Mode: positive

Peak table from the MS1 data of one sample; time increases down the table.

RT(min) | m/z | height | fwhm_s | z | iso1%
2.45 | 155.155 | 6.3e3 | 2 | - | -
2.45 | 504.934 | 3.2e3 | 3 | 3 | 82
2.45 | 548.761 | 2.4e3 | 2 | 2 | 81
2.45 | 317.669 | 1.1e4 | 2 | 2 | 30
2.45 | 366.180 | 4.0e3 | 2 | - | -
2.45 | 403.886 | 2.5e3 | 2 | 3 | 62
2.45 | 336.640 | 2.4e3 | 2 | - | -
2.46 | 279.092 | 5.6e3 | 16 | 1 | 21
2.46 | 118.122 | 5.0e3 | 28 | - | -
2.46 | 257.979 | 4.6e3 | 3 | - | -
2.46 | 622.314 | 2.7e3 | 4 | 2 | 68
2.47 | 437.727 | 5.8e3 | 2 | 2 | 45
2.48 | 548.285 | 8.0e3 | 3 | 3 | 49
2.48 | 470.722 | 4.9e3 | 2 | 2 | 53
2.48 | 239.969 | 6.0e3 | 4 | - | -
2.48 | 461.249 | 3.4e3 | 2 | 3 | 85
2.48 | 241.976 | 2.3e3 | 2 | - | -
2.49 | 301.120 | 4.9e3 | 4 | 1 | 14
2.49 | 333.883 | 2.4e3 | 2 | - | -
2.49 | 278.027 | 2.4e3 | 39 | - | -
2.49 | 384.771 | 1.2e4 | 2 | 2 | 46
2.49 | 244.152 | 1.2e4 | 3 | 1 | 14
2.49 | 768.532 | 2.3e3 | 2 | - | -
2.50 | 174.022 | 1.6e4 | 2 | - | -
2.50 | 522.289 | 6.9e3 | 2 | 2 | 58
2.50 | 213.984 | 3.5e3 | 3 | - | -
2.50 | 481.248 | 3.2e3 | 2 | - | -
2.50 | 505.261 | 2.7e3 | 2 | 3 | 94
2.50 | 177.138 | 2.4e3 | 2 | - | -
2.50 | 302.925 | 2.3e3 | 32 | - | -
2.50 | 257.184 | 2.1e3 | 2 | - | -
2.50 | 580.310 | 2.1e3 | 3 | - | -
2.51 | 268.660 | 1.1e4 | 1 | - | -
2.51 | 439.250 | 6.4e3 | 1 | - | -
2.51 | 255.010 | 2.7e3 | 49 | - | -
2.51 | 423.220 | 2.2e3 | 2 | - | -
2.51 | 188.070 | 6.8e3 | 2 | 1 | 16
2.51 | 210.056 | 2.2e3 | 3 | - | -
2.52 | 120.080 | 7.2e3 | 2 | - | -
2.52 | 318.874 | 6.6e3 | 2 | - | -
2.52 | 100.113 | 6.5e3 | 2 | - | -
2.52 | 77.039 | 5.2e3 | 2 | - | -
2.52 | 88.026 | 3.2e3 | 2 | - | -
2.52 | 216.953 | 2.7e3 | 3 | - | -
2.52 | 585.374 | 9.4e3 | 3 | - | -
2.52 | 285.100 | 5.7e3 | 2 | - | -
2.52 | 257.975 | 5.0e3 | 9 | - | -
2.52 | 218.974 | 4.4e3 | 22 | - | -
2.52 | 126.991 | 4.2e3 | 12 | - | -
2.53 | 255.945 | 1.3e4 | 48 | - | -
2.53 | 293.190 | 3.0e3 | 2 | - | -
2.53 | 429.223 | 2.7e3 | 2 | 2 | 43
2.53 | 364.183 | 2.4e3 | 3 | - | -
2.53 | 236.070 | 3.5e3 | 4 | - | -
2.54 | 485.930 | 2.2e3 | 2 | - | -
2.54 | 326.207 | 3.3e3 | 5 | - | -
2.54 | 147.038 | 2.9e3 | 2 | - | -
2.54 | 145.003 | 2.1e3 | 3 | - | -
2.55 | 130.159 | 1.6e4 | 2 | 1 | 8
2.55 | 218.977 | 3.4e3 | 2 | - | -
2.55 | 560.256 | 2.3e3 | 1 | 3 | 82
2.55 | 528.258 | 2.2e3 | 2 | - | -
2.56 | 344.226 | 1.6e4 | 2 | 1 | 13
2.56 | 195.958 | 2.1e3 | 2 | - | -
2.56 | 365.154 | 4.3e3 | 2 | - | -
2.56 | 169.045 | 3.8e3 | 33 | - | -
2.57 | 585.299 | 3.1e3 | 2 | - | -
2.57 | 241.976 | 2.3e3 | 3 | - | -
2.57 | 346.139 | 1.0e4 | 2 | 2 | 31
2.57 | 231.095 | 4.7e3 | 3 | - | -
2.57 | 422.242 | 2.4e3 | 2 | - | -
2.58 | 372.219 | 6.4e3 | 3 | 2 | 43
2.58 | 239.966 | 6.4e3 | 5 | - | -
2.58 | 126.989 | 4.2e3 | 8 | - | -
2.58 | 526.293 | 8.3e3 | 3 | - | -
2.58 | 526.044 | 7.4e3 | 2 | - | -
2.58 | 358.197 | 6.7e3 | 2 | - | -
2.58 | 526.802 | 2.5e3 | 2 | - | -
2.58 | 169.976 | 2.1e3 | 27 | - | -
2.59 | 257.979 | 4.7e3 | 7 | - | -
2.59 | 218.974 | 4.1e3 | 86 | - | -
2.59 | 701.059 | 2.1e3 | 2 | - | -
2.60 | 572.302 | 3.7e3 | 3 | 3 | 101
2.60 | 173.929 | 2.6e3 | 151 | - | -
2.60 | 628.000 | 2.6e3 | 2 | 3 | 74
2.60 | 472.285 | 2.2e3 | 4 | - | -
2.60 | 578.176 | 1.1e4 | 2 | 2 | 43
2.60 | 578.552 | 9.2e3 | 2 | - | -
2.60 | 661.345 | 6.7e3 | 3 | - | -
2.60 | 924.479 | 6.7e3 | 2 | 1 | 27
2.60 | 777.058 | 5.9e3 | 2 | 2 | 48
2.60 | 578.056 | 4.4e3 | 2 | - | -
2.60 | 578.802 | 3.8e3 | 2 | - | -
2.60 | 932.264 | 2.9e3 | 2 | - | -
2.60 | 627.832 | 2.7e3 | 3 | 2 | 71
2.60 | 661.488 | 2.6e3 | 3 | - | -
2.60 | 666.478 | 2.4e3 | 2 | - | -
2.60 | 932.069 | 2.4e3 | 2 | - | -
2.60 | 798.399 | 2.3e3 | 2 | - | -
2.60 | 594.567 | 2.3e3 | 3 | - | -
2.60 | 932.463 | 2.3e3 | 3 | - | -
2.60 | 745.651 | 2.2e3 | 2 | - | -
2.61 | 828.423 | 1.6e4 | 2 | - | -
2.61 | 578.302 | 1.4e4 | 2 | - | -
2.61 | 710.366 | 1.4e4 | 2 | - | -
2.61 | 578.430 | 1.3e4 | 2 | - | -
2.61 | 661.203 | 1.1e4 | 2 | - | -
2.61 | 679.066 | 1.1e4 | 3 | - | -
2.61 | 828.586 | 1.1e4 | 2 | - | -
2.61 | 770.398 | 1.0e4 | 2 | 1 | 52
2.61 | 621.319 | 1.0e4 | 2 | - | -
2.61 | 679.216 | 1.0e4 | 2 | - | -
2.61 | 621.446 | 9.9e3 | 3 | - | -
2.61 | 678.925 | 9.4e3 | 2 | - | -
2.61 | 709.648 | 8.7e3 | 2 | 1 | 42
2.61 | 792.072 | 8.5e3 | 1 | - | -
2.61 | 924.675 | 7.9e3 | 2 | - | -
2.61 | 710.509 | 7.8e3 | 2 | - | -
2.61 | 621.571 | 7.3e3 | 3 | - | -
2.61 | 621.195 | 7.2e3 | 2 | 2 | 42
2.61 | 924.877 | 7.1e3 | 2 | - | -
2.61 | 791.910 | 6.2e3 | 2 | 3 | 131
2.61 | 827.749 | 6.1e3 | 2 | 1 | 72
2.61 | 993.496 | 6.0e3 | 3 | - | -
2.61 | 792.411 | 5.7e3 | 3 | - | -
2.61 | 993.700 | 5.4e3 | 3 | - | -
2.61 | 834.413 | 5.3e3 | 2 | 2 | 52
2.61 | 925.076 | 5.1e3 | 2 | - | -
2.61 | 670.921 | 4.9e3 | 2 | - | -
2.61 | 679.497 | 4.8e3 | 3 | - | -
2.61 | 782.575 | 4.8e3 | 2 | - | -
2.61 | 715.357 | 4.4e3 | 2 | - | -
2.61 | 594.314 | 4.4e3 | 3 | - | -
2.61 | 834.245 | 4.1e3 | 3 | 3 | 124
2.61 | 993.303 | 4.1e3 | 2 | - | -
2.61 | 594.438 | 4.0e3 | 3 | - | -
2.61 | 670.776 | 4.0e3 | 2 | 1 | 54
2.61 | 776.887 | 4.0e3 | 3 | 3 | 152
2.61 | 678.779 | 3.2e3 | 2 | - | -
2.61 | 594.184 | 3.2e3 | 2 | 2 | 61
2.61 | 715.796 | 3.1e3 | 2 | - | -
2.61 | 782.405 | 3.0e3 | 3 | 3 | 129
2.61 | 925.276 | 3.0e3 | 2 | - | -
2.61 | 715.213 | 3.0e3 | 1 | - | -
2.61 | 666.339 | 2.9e3 | 2 | - | -
2.61 | 715.642 | 2.9e3 | 3 | - | -
2.61 | 924.271 | 2.9e3 | 3 | - | -
2.61 | 950.283 | 2.9e3 | 2 | - | -
2.61 | 791.740 | 2.8e3 | 2 | 1 | 78
2.61 | 994.100 | 2.6e3 | 2 | - | -
2.61 | 621.819 | 2.5e3 | 3 | - | -
2.61 | 950.486 | 2.5e3 | 2 | - | -
2.61 | 679.642 | 2.5e3 | 2 | - | -
2.61 | 671.346 | 2.4e3 | 3 | - | -
2.61 | 562.296 | 2.4e3 | 4 | - | -
2.61 | 828.922 | 2.3e3 | 2 | - | -
2.61 | 776.719 | 2.2e3 | 2 | - | -
2.61 | 679.209 | 9.5e3 | 2 | - | -
2.61 | 679.354 | 7.4e3 | 2 | - | -
2.61 | 993.900 | 4.0e3 | 2 | - | -
2.61 | 642.477 | 4.0e3 | 2 | - | -
2.61 | 715.497 | 3.7e3 | 2 | - | -
2.61 | 834.746 | 3.5e3 | 2 | - | -
2.61 | 749.389 | 3.4e3 | 2 | - | -
2.61 | 671.210 | 3.4e3 | 2 | - | -
2.61 | 642.622 | 3.0e3 | 3 | - | -
2.61 | 749.222 | 2.7e3 | 2 | 2 | 83
2.61 | 621.072 | 2.6e3 | 3 | - | -
2.61 | 782.912 | 2.6e3 | 2 | - | -
2.61 | 642.769 | 2.4e3 | 3 | - | -
2.62 | 384.201 | 6.1e3 | 2 | 2 | 46
2.62 | 448.187 | 5.8e3 | 2 | 3 | 64
2.62 | 599.353 | 2.7e3 | 2 | - | -
2.62 | 188.072 | 2.4e3 | 3 | - | -
2.62 | 392.187 | 1.4e4 | 2 | 2 | 37
2.62 | 373.215 | 1.2e4 | 2 | 2 | 36
2.62 | 261.795 | 7.3e3 | 2 | - | -
2.62 | 395.195 | 4.1e3 | 2 | 2 | 43
2.62 | 403.175 | 3.3e3 | 2 | 2 | 37
2.62 | 411.160 | 2.3e3 | 1 | - | -
2.63 | 574.496 | 3.8e3 | 2 | - | -
2.63 | 538.289 | 2.7e3 | 4 | 2 | 78
2.63 | 574.892 | 2.3e3 | 2 | - | -
2.63 | 574.296 | 2.2e3 | 3 | - | -
2.63 | 456.849 | 1.4e4 | 2 | - | -
2.63 | 456.647 | 1.2e4 | 2 | - | -
2.63 | 457.044 | 8.6e3 | 2 | - | -
2.63 | 570.806 | 8.6e3 | 2 | 2 | 36
2.63 | 570.554 | 6.3e3 | 2 | 2 | 99
2.63 | 574.695 | 3.3e3 | 2 | - | -
2.64 | 733.844 | 7.3e3 | 2 | 2 | 69
2.64 | 502.215 | 5.1e3 | 2 | 3 | 77
2.64 | 677.491 | 4.0e3 | 2 | - | -
2.64 | 677.781 | 3.4e3 | 2 | - | -
2.64 | 677.354 | 3.4e3 | 3 | - | -
2.64 | 320.122 | 2.9e3 | 2 | - | -
2.64 | 592.939 | 2.6e3 | 2 | - | -
2.64 | 790.245 | 2.4e3 | 2 | 3 | 79
2.64 | 646.773 | 2.3e3 | 2 | - | -
2.64 | 753.312 | 2.2e3 | 2 | - | -
2.64 | 790.075 | 2.2e3 | 3 | 2 | 87
2.64 | 565.926 | 2.1e3 | 2 | - | -
2.64 | 265.153 | 2.2e3 | 2 | - | -
2.65 | 190.089 | 4.2e3 | 2 | - | -
2.65 | 440.248 | 3.5e3 | 3 | - | -
2.65 | 402.700 | 3.5e3 | 2 | - | -
2.65 | 452.260 | 2.7e3 | 3 | - | -
2.65 | 467.245 | 2.7e3 | 2 | - | -
2.65 | 282.903 | 2.5e3 | 3 | - | -
2.66 | 371.225 | 1.2e4 | 2 | 1 | 18
2.66 | 495.086 | 7.7e3 | 2 | 3 | 60
2.66 | 741.874 | 5.5e3 | 2 | 1 | 37
2.66 | 494.922 | 5.2e3 | 3 | 2 | 89
2.66 | 362.242 | 4.1e3 | 2 | - | -
2.66 | 177.137 | 3.2e3 | 5 | - | -
2.66 | 147.034 | 3.0e3 | 4 | - | -
2.66 | 271.916 | 2.1e3 | 3 | - | -
2.67 | 593.707 | 1.6e4 | 2 | 1 | 18
2.67 | 742.132 | 9.5e3 | 2 | 2 | 51
2.67 | 495.258 | 7.8e3 | 2 | - | -
2.67 | 741.883 | 6.8e3 | 3 | 2 | 127
2.67 | 594.511 | 6.3e3 | 2 | - | -
2.67 | 601.495 | 4.4e3 | 2 | - | -
2.67 | 236.070 | 3.4e3 | 4 | - | -
2.67 | 601.701 | 3.4e3 | 2 | - | -
2.67 | 751.616 | 3.0e3 | 2 | 2 | 48
2.67 | 495.596 | 2.7e3 | 2 | - | -
2.67 | 601.298 | 2.6e3 | 2 | 1 | 35
2.67 | 480.905 | 2.2e3 | 2 | 3 | 72
2.67 | 494.269 | 1.3e4 | 3 | - | -
2.67 | 494.021 | 1.2e4 | 3 | 2 | 63
2.67 | 594.305 | 1.2e4 | 2 | - | -
2.67 | 257.975 | 4.8e3 | 6 | - | -
2.67 | 494.774 | 3.0e3 | 3 | - | -
2.67 | 503.502 | 2.3e3 | 2 | 2 | 62
2.67 | 289.926 | 2.1e3 | 20 | - | -
2.67 | 706.083 | 2.1e3 | 2 | - | -
2.67 | 666.847 | 2.1e3 | 2 | 2 | 128
2.68 | 699.355 | 1.3e4 | 2 | 2 | 46
2.68 | 699.102 | 8.3e3 | 2 | 2 | 105
2.68 | 658.355 | 6.0e3 | 3 | 3 | 99
2.68 | 708.841 | 3.0e3 | 2 | - | -
2.68 | 239.966 | 6.0e3 | 4 | - | -
2.68 | 336.189 | 3.4e3 | 2 | - | -
2.68 | 282.907 | 2.8e3 | 10 | - | -
2.68 | 701.968 | 2.1e3 | 2 | - | -
2.69 | 605.308 | 5.6e3 | 2 | 2 | 65
2.69 | 627.790 | 3.1e3 | 2 | - | -
2.69 | 377.145 | 3.0e3 | 2 | - | -
2.69 | 272.183 | 1.6e4 | 2 | - | -
2.69 | 328.157 | 8.8e3 | 1 | 2 | 35
2.69 | 450.502 | 3.2e3 | 2 | - | -
2.69 | 450.246 | 2.6e3 | 3 | - | -
2.69 | 616.306 | 2.3e3 | 3 | 2 | 72
2.70 | 147.091 | 1.2e4 | 4 | 1 | 12
2.70 | 215.125 | 8.3e3 | 3 | - | -
2.70 | 306.148 | 2.2e3 | 2 | - | -
2.70 | 246.170 | 1.4e4 | 2 | - | -
2.70 | 792.980 | 3.0e3 | 2 | 1 | 66
2.70 | 796.854 | 2.6e3 | 2 | - | -
2.70 | 638.807 | 2.6e3 | 3 | 3 | 151
2.70 | 904.820 | 2.4e3 | 3 | - | -
2.70 | 686.355 | 2.3e3 | 2 | 2 | 59
2.70 | 837.982 | 2.1e3 | 3 | - | -
2.71 | 766.361 | 1.4e4 | 2 | 1 | 23
2.71 | 766.765 | 1.2e4 | 2 | - | -
2.71 | 947.959 | 1.2e4 | 2 | - | -
2.71 | 787.370 | 8.6e3 | 2 | 2 | 52
2.71 | 830.395 | 8.6e3 | 2 | - | -
2.71 | 766.961 | 8.4e3 | 2 | - | -
2.71 | 787.620 | 8.3e3 | 2 | - | -
2.71 | 830.594 | 7.6e3 | 2 | - | -
2.71 | 957.946 | 6.4e3 | 2 | 2 | 67
2.71 | 766.160 | 6.2e3 | 2 | 1 | 63
2.71 | 461.768 | 5.8e3 | 3 | - | -
2.71 | 957.696 | 5.6e3 | 2 | 2 | 107
2.71 | 793.184 | 5.5e3 | 3 | - | -
2.71 | 830.799 | 5.4e3 | 3 | - | -
2.71 | 793.579 | 5.2e3 | 2 | - | -
2.71 | 830.198 | 5.1e3 | 3 | 1 | 31
2.71 | 630.301 | 4.6e3 | 2 | - | -
2.71 | 330.204 | 4.6e3 | 2 | - | -
2.71 | 763.366 | 4.4e3 | 3 | - | -
2.71 | 638.972 | 4.3e3 | 2 | - | -
2.71 | 774.153 | 4.1e3 | 2 | - | -
2.71 | 773.949 | 3.7e3 | 2 | - | -
2.71 | 629.900 | 3.4e3 | 2 | - | -
2.71 | 774.349 | 3.1e3 | 2 | - | -
2.71 | 915.442 | 3.1e3 | 2 | - | -
2.71 | 953.953 | 2.8e3 | 2 | 2 | 58
2.71 | 829.994 | 2.8e3 | 3 | - | -
2.71 | 207.124 | 2.7e3 | 2 | - | -
2.71 | 915.195 | 2.7e3 | 2 | 2 | 78
2.71 | 543.626 | 2.6e3 | 2 | 3 | 94
2.71 | 830.999 | 2.5e3 | 3 | - | -
2.71 | 991.223 | 2.4e3 | 3 | 2 | 96
2.71 | 873.422 | 2.4e3 | 2 | - | -
2.71 | 953.704 | 2.3e3 | 2 | 2 | 109
2.71 | 967.684 | 2.2e3 | 3 | - | -
2.71 | 763.766 | 2.1e3 | 2 | - | -
2.71 | 614.346 | 8.2e3 | 2 | - | -
2.71 | 793.383 | 6.1e3 | 2 | - | -
2.71 | 615.015 | 4.6e3 | 2 | - | -
2.71 | 793.783 | 3.9e3 | 2 | - | -
2.71 | 236.070 | 3.0e3 | 3 | - | -
2.71 | 991.474 | 2.8e3 | 2 | 2 | 65
2.71 | 470.750 | 2.7e3 | 2 | - | -
2.71 | 763.164 | 2.6e3 | 2 | - | -
2.71 | 774.551 | 2.4e3 | 2 | - | -
2.72 | 998.821 | 3.1e3 | 2 | - | -
2.72 | 755.571 | 2.8e3 | 2 | - | -
2.72 | 749.121 | 1.1e4 | 2 | 2 | 122
2.72 | 749.877 | 7.2e3 | 2 | - | -
2.72 | 999.159 | 2.6e3 | 2 | - | -
2.73 | 516.306 | 4.5e3 | 2 | 2 | 62
2.73 | 736.167 | 3.5e3 | 2 | - | -
2.73 | 573.306 | 2.6e3 | 3 | 2 | 48
2.73 | 301.076 | 2.4e3 | 12 | - | -
2.73 | 491.934 | 2.9e3 | 2 | - | -
2.73 | 735.961 | 2.7e3 | 2 | - | -
2.73 | 241.976 | 2.4e3 | 4 | - | -
2.73 | 736.361 | 2.4e3 | 2 | - | -
2.74 | 257.979 | 4.5e3 | 3 | - | -
2.74 | 126.989 | 3.9e3 | 5 | - | -
2.74 | 394.871 | 3.5e3 | 2 | - | -
2.74 | 637.312 | 1.3e4 | 2 | 3 | 102
2.74 | 478.990 | 8.5e3 | 3 | - | -
2.74 | 487.971 | 6.2e3 | 2 | 2 | 32
2.74 | 487.721 | 6.0e3 | 2 | 2 | 65
2.74 | 413.883 | 5.1e3 | 2 | 3 | 67
2.74 | 282.903 | 2.4e3 | 2 | - | -
2.74 | 390.584 | 2.1e3 | 2 | - | -
2.75 | 538.528 | 1.3e4 | 2 | 2 | 77
2.75 | 255.942 | 1.2e4 | 3 | - | -
2.75 | 717.707 | 2.7e3 | 2 | 3 | 151
2.75 | 649.965 | 2.5e3 | 2 | 3 | 113
2.75 | 506.268 | 2.2e3 | 2 | 2 | 90
2.75 | 456.686 | 2.2e3 | 1 | - | -
2.75 | 538.782 | 1.6e4 | 2 | - | -
2.75 | 431.229 | 5.1e3 | 2 | - | -
2.75 | 539.280 | 4.8e3 | 3 | - | -
2.75 | 431.026 | 4.3e3 | 2 | - | -
2.75 | 431.428 | 3.4e3 | 3 | - | -
2.75 | 453.205 | 2.6e3 | 2 | - | -
2.75 | 506.522 | 2.3e3 | 2 | - | -
2.75 | 548.266 | 2.2e3 | 2 | - | -
2.76 | 300.198 | 8.4e3 | 2 | 2 | 35
2.76 | 415.253 | 8.3e3 | 2 | 1 | 18
2.76 | 378.165 | 2.8e3 | 3 | - | -
2.76 | 534.538 | 2.3e3 | 2 | - | -
2.76 | 263.138 | 2.3e3 | 2 | - | -
2.76 | 125.037 | 2.1e3 | 34 | - | -
2.76 | 360.237 | 4.7e3 | 2 | - | -
2.76 | 688.769 | 2.8e3 | 2 | - | -
2.77 | 343.129 | 6.7e3 | 2 | - | -
2.77 | 231.907 | 4.7e3 | 17 | - | -
2.77 | 456.732 | 2.8e3 | 2 | - | -
2.77 | 580.089 | 2.4e3 | 2 | - | -
2.78 | 397.226 | 5.6e3 | 2 | 2 | 55
2.78 | 456.485 | 5.3e3 | 2 | - | -
2.78 | 492.648 | 3.1e3 | 2 | - | -
2.78 | 492.449 | 2.6e3 | 2 | - | -
2.78 | 268.090 | 2.5e3 | 2 | - | -
2.78 | 615.559 | 2.3e3 | 2 | - | -
2.78 | 456.237 | 5.4e3 | 3 | - | -
2.78 | 257.975 | 4.9e3 | 6 | - | -
2.78 | 356.683 | 2.5e3 | 2 | - | -
2.78 | 492.848 | 2.4e3 | 2 | - | -
2.79 | 255.945 | 1.3e4 | 16 | - | -
2.79 | 239.966 | 6.7e3 | 11 | - | -
2.79 | 734.708 | 2.6e3 | 2 | 3 | 78
2.79 | 441.785 | 3.0e3 | 2 | 2 | 58
2.79 | 481.747 | 2.9e3 | 2 | - | -
2.80 | 245.135 | 4.1e3 | 2 | - | -
2.80 | 481.494 | 2.8e3 | 2 | 2 | 61
2.81 | 472.775 | 3.3e3 | 2 | 2 | 65
2.81 | 640.137 | 2.8e3 | 2 | - | -
2.81 | 640.333 | 2.7e3 | 4 | - | -
2.81 | 658.690 | 2.6e3 | 3 | - | -
2.81 | 658.680 | 3.1e3 | 3 | 3 | 95
2.82 | 273.095 | 4.6e3 | 3 | - | -
2.82 | 409.200 | 3.8e3 | 2 | 3 | 76
2.82 | 656.688 | 2.2e3 | 2 | 3 | 105
2.83 | 459.277 | 4.0e3 | 2 | - | -
2.83 | 476.607 | 2.5e3 | 2 | 3 | 77
2.84 | 498.945 | 3.6e3 | 3 | - | -
2.84 | 499.273 | 2.6e3 | 3 | 3 | 61
2.85 | 126.989 | 3.9e3 | 2 | - | -
2.85 | 241.976 | 2.6e3 | 3 | - | -
2.85 | 473.759 | 2.5e3 | 3 | 2 | 61
2.85 | 620.327 | 2.5e3 | 2 | - | -
2.86 | 538.284 | 4.5e3 | 3 | 2 | 103
2.86 | 236.070 | 2.9e3 | 2 | - | -
2.86 | 379.536 | 2.9e3 | 2 | - | -
2.86 | 301.071 | 2.3e3 | 4 | - | -
2.86 | 486.942 | 2.3e3 | 2 | - | -
2.86 | 163.058 | 2.1e3 | 3 | - | -
2.86 | 538.526 | 5.5e3 | 2 | 2 | 37
2.86 | 591.235 | 2.4e3 | 2 | 3 | 64
2.86 | 430.195 | 2.3e3 | 2 | - | -
